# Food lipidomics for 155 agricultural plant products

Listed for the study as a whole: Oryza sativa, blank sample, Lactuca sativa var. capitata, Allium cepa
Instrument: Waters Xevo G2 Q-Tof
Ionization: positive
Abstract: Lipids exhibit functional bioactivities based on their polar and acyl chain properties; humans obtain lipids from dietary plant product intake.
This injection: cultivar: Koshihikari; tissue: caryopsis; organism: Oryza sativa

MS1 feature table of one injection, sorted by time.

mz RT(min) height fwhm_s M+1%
255.195 2.45 8.0e2 5 -
257.137 2.45 6.8e2 3 -
246.169 2.46 1.1e3 25 -
141.089 2.46 8.6e2 4 -
241.143 2.46 8.5e2 8 -
239.164 2.46 7.1e2 4 -
188.964 2.46 6.8e2 9 -
227.201 2.46 8.0e2 2 -
215.130 2.46 7.3e2 2 -
190.959 2.47 1.4e3 29 -
274.164 2.47 1.0e3 3 -
387.122 2.47 8.4e2 2 -
271.190 2.47 6.1e2 4 -
223.137 2.47 6.0e2 5 -
197.123 2.47 1.0e3 4 -
187.098 2.47 9.4e2 5 -
392.296 2.47 9.3e2 3 -
302.195 2.47 6.7e2 3 -
267.225 2.48 7.5e2 2 -
151.097 2.48 7.3e2 3 -
288.179 2.48 7.0e2 2 -
283.160 2.48 6.0e2 3 -
550.389 2.48 1.5e3 3 -
251.187 2.48 1.3e3 3 -
550.380 2.49 1.2e3 3 -
327.287 2.49 8.4e2 2 -
245.140 2.49 6.5e2 2 -
419.312 2.49 6.2e2 4 -
255.132 2.49 1.4e3 2 -
265.142 2.49 8.5e2 2 -
211.095 2.49 8.2e2 3 -
193.145 2.49 6.8e2 2 -
195.119 2.49 6.5e2 4 -
225.148 2.50 1.1e3 2 -
337.289 2.50 6.2e2 2 -
165.086 2.50 6.0e2 1 -
228.193 2.50 1.5e3 2 -
262.164 2.50 8.6e2 3 -
227.155 2.50 7.3e2 2 -
170.091 2.50 6.3e2 1 -
229.143 2.51 1.3e3 2 -
246.172 2.51 1.1e3 4 -
146.981 2.51 7.6e2 6 -
129.105 2.51 1.1e3 3 -
239.130 2.51 9.2e2 4 -
355.338 2.51 9.0e2 2 -
353.341 2.51 1.6e3 4 -
244.153 2.51 9.4e2 3 -
211.098 2.51 6.9e2 1 -
190.959 2.52 1.3e3 10 -
245.138 2.52 7.2e2 2 -
285.174 2.52 6.6e2 2 -
195.100 2.52 1.2e3 3 -
199.171 2.52 7.2e2 5 -
271.150 2.52 6.2e2 4 -
188.957 2.53 1.2e3 1 -
139.112 2.53 6.0e2 6 -
225.113 2.53 1.1e3 6 -
251.183 2.54 9.7e2 3 -
153.090 2.54 7.7e2 5 -
137.099 2.54 7.4e2 3 -
141.093 2.54 9.9e2 7 -
349.309 2.54 8.5e2 4 -
244.158 2.54 8.0e2 11 -
269.178 2.54 6.5e2 6 -
171.150 2.55 1.7e3 6 -
336.325 2.55 1.3e3 7 -
241.145 2.55 8.1e2 5 -
139.076 2.55 6.0e2 8 -
197.113 2.56 7.8e2 4 -
157.131 2.56 6.2e2 3 -
213.148 2.58 8.3e2 6 -
302.200 2.58 6.3e2 3 -
246.169 2.59 1.2e3 4 -
353.343 2.59 9.9e2 6 -
538.396 2.59 8.0e2 4 -
269.250 2.60 1.4e3 9 -
151.099 2.60 9.9e2 2 -
129.102 2.60 8.5e2 5 -
193.125 2.60 7.0e2 4 -
170.132 2.60 1.6e3 5 -
157.089 2.60 8.2e2 8 -
274.169 2.60 6.7e2 7 -
169.127 2.60 6.1e2 3 -
709.549 2.60 6.0e2 1 -
195.139 2.61 9.3e2 3 -
719.613 2.61 7.3e2 2 -
375.328 2.61 7.0e2 2 -
173.120 2.61 6.3e2 4 -
129.104 2.61 1.1e3 8 -
246.172 2.61 9.5e2 3 -
288.181 2.61 9.1e2 4 -
209.081 2.61 6.5e2 4 -
594.424 2.61 6.4e2 3 -
299.260 2.62 6.6e2 4 -
380.285 2.62 1.8e3 1 -
260.150 2.62 1.3e3 4 -
139.048 2.62 1.3e3 4 -
255.157 2.62 9.5e2 6 -
171.098 2.62 9.3e2 2 -
163.131 2.62 7.7e2 2 -
274.165 2.62 7.5e2 15 -
269.183 2.62 7.5e2 3 -
241.147 2.62 7.3e2 2 -
280.162 2.62 6.5e2 7 -
229.146 2.62 1.4e3 6 -
213.114 2.62 1.3e3 14 -
271.277 2.62 1.2e3 8 -
185.084 2.62 1.0e3 5 -
359.299 2.62 8.0e2 2 -
271.156 2.62 7.6e2 5 -
211.099 2.63 8.2e2 8 -
281.248 2.63 6.5e2 6 -
225.114 2.63 9.3e2 6 -
262.165 2.63 8.9e2 3 -
156.110 2.63 7.7e2 1 -
204.123 2.63 6.2e2 2 -
353.339 2.64 8.0e2 6 -
225.147 2.64 6.6e2 10 -
113.059 2.64 6.5e2 8 -
195.104 2.64 6.3e2 10 -
227.201 2.64 6.1e2 3 -
269.243 2.64 1.3e3 4 -
179.109 2.64 6.4e2 5 -
185.118 2.65 1.7e3 5 -
155.107 2.65 1.6e3 43 -
205.088 2.65 1.2e3 17 -
245.140 2.65 9.1e2 7 -
253.179 2.65 7.9e2 4 -
735.582 2.66 1.7e3 4 -
719.591 2.66 1.2e3 5 -
735.551 2.66 1.0e3 4 -
139.045 2.69 8.7e2 4 -
283.153 2.69 8.5e2 4 -
215.133 2.69 7.5e2 5 -
239.130 2.71 7.9e2 2 -
274.171 2.71 7.9e2 4 -
199.172 2.71 6.3e2 10 -
245.133 2.71 7.6e2 5 -
225.145 2.71 6.1e2 3 -
260.151 2.71 9.0e2 4 -
207.163 2.71 7.2e2 2 -
169.124 2.71 6.7e2 8 -
255.196 2.71 6.5e2 5 -
260.154 2.72 1.1e3 4 -
225.111 2.72 9.1e2 7 -
311.294 2.72 7.4e2 9 -
392.292 2.72 6.9e2 2 -
211.136 2.72 1.8e3 5 -
141.093 2.72 1.3e3 6 -
338.337 2.72 1.3e3 3 -
267.153 2.72 1.3e3 2 -
123.082 2.72 1.3e3 24 -
288.182 2.72 1.2e3 2 -
566.385 2.72 1.0e3 2 -
269.247 2.72 9.7e2 6 -
195.134 2.72 8.3e2 2 -
157.087 2.72 8.1e2 3 -
225.148 2.72 7.3e2 2 -
241.151 2.72 6.5e2 5 -
151.099 2.72 6.1e2 7 -
228.200 2.73 1.8e3 5 -
205.085 2.73 9.1e2 3 -
153.092 2.73 1.1e3 1 -
253.138 2.73 9.0e2 3 -
237.149 2.73 7.5e2 2 -
139.076 2.73 7.4e2 6 -
441.371 2.73 6.2e2 3 -
309.277 2.74 1.7e3 3 -
394.216 2.74 1.3e3 5 -
181.122 2.74 9.2e2 3 -
269.176 2.74 8.0e2 6 -
379.220 2.74 7.2e2 3 -
269.136 2.74 6.8e2 5 -
255.124 2.74 6.3e2 2 -
599.429 2.74 1.5e3 3 -
353.334 2.74 1.2e3 1 -
245.139 2.74 1.1e3 6 -
338.347 2.74 9.3e2 2 -
239.197 2.74 7.2e2 1 -
311.188 2.74 7.0e2 7 -
155.070 2.74 6.3e2 9 -
217.110 2.74 6.2e2 4 -
319.201 2.75 1.3e3 2 -
241.143 2.75 8.4e2 2 -
645.486 2.75 6.7e2 4 -
283.260 2.75 8.9e2 4 -
645.502 2.75 8.3e2 3 -
165.093 2.75 7.7e2 9 -
173.083 2.75 7.0e2 6 -
419.310 2.75 6.7e2 4 -
187.098 2.75 8.2e2 5 -
140.071 2.75 7.6e2 2 -
290.168 2.75 7.2e2 1 -
387.143 2.76 1.3e3 4 -
447.095 2.76 9.6e2 3 -
213.150 2.76 8.0e2 15 -
213.111 2.76 1.3e3 4 -
156.079 2.76 6.6e2 2 -
183.096 2.77 7.1e2 2 -
